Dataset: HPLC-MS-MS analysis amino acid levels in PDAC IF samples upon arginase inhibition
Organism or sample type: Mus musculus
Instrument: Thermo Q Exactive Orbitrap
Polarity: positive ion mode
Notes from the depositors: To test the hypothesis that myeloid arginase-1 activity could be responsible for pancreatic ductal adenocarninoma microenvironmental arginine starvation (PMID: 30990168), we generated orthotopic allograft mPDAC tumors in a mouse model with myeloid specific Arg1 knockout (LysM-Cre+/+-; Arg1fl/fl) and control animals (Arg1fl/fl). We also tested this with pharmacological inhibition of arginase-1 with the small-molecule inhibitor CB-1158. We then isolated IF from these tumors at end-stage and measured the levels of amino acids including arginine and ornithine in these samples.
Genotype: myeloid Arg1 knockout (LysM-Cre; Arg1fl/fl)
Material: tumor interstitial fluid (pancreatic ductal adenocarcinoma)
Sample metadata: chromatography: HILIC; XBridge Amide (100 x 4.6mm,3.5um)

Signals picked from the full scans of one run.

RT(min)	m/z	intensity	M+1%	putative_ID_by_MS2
0.10	83.060	1.0e7	-
0.17	74.096	1.7e7	5
0.25	83.060	1.0e7	-
0.32	83.060	1.0e7	-
0.35	74.096	3.5e6	-
0.58	95.060	1.3e6	-
0.58	90.055	1.1e6	-
0.68	83.060	1.0e7	-
0.68	81.045	4.6e6	-
0.68	114.066	1.9e6	-
0.83	83.060	1.0e7	-
0.93	114.066	1.9e6	-
0.93	90.055	1.1e6	-
1.04	81.045	4.4e6	-
1.14	118.086	1.1e6	-	C5H12NO2+
1.24	81.045	4.5e6	-
1.27	83.060	1.1e7	-
1.27	79.990	1.6e6	-
1.42	114.066	1.9e6	-
1.50	83.060	1.0e7	-
1.60	90.055	1.1e6	-
1.62	83.060	1.0e7	-
1.70	81.045	4.4e6	-
1.70	118.086	1.2e6	-	C5H12NO2+
1.73	114.066	1.8e6	-
1.83	81.045	4.6e6	-
1.93	79.990	1.3e6	-
2.03	81.045	4.5e6	-
2.11	79.990	1.5e6	-
2.11	90.055	1.2e6	-
2.21	95.060	1.3e6	-	C5H7N2+
2.24	81.045	4.6e6	-
2.34	83.060	1.1e7	-
2.54	83.060	1.0e7	-
2.80	83.060	1.0e7	-
3.01	81.045	4.3e6	-
3.01	90.055	1.1e6	-
3.08	81.045	4.6e6	-
3.13	83.060	1.0e7	-
3.31	430.380	5.2e6	27
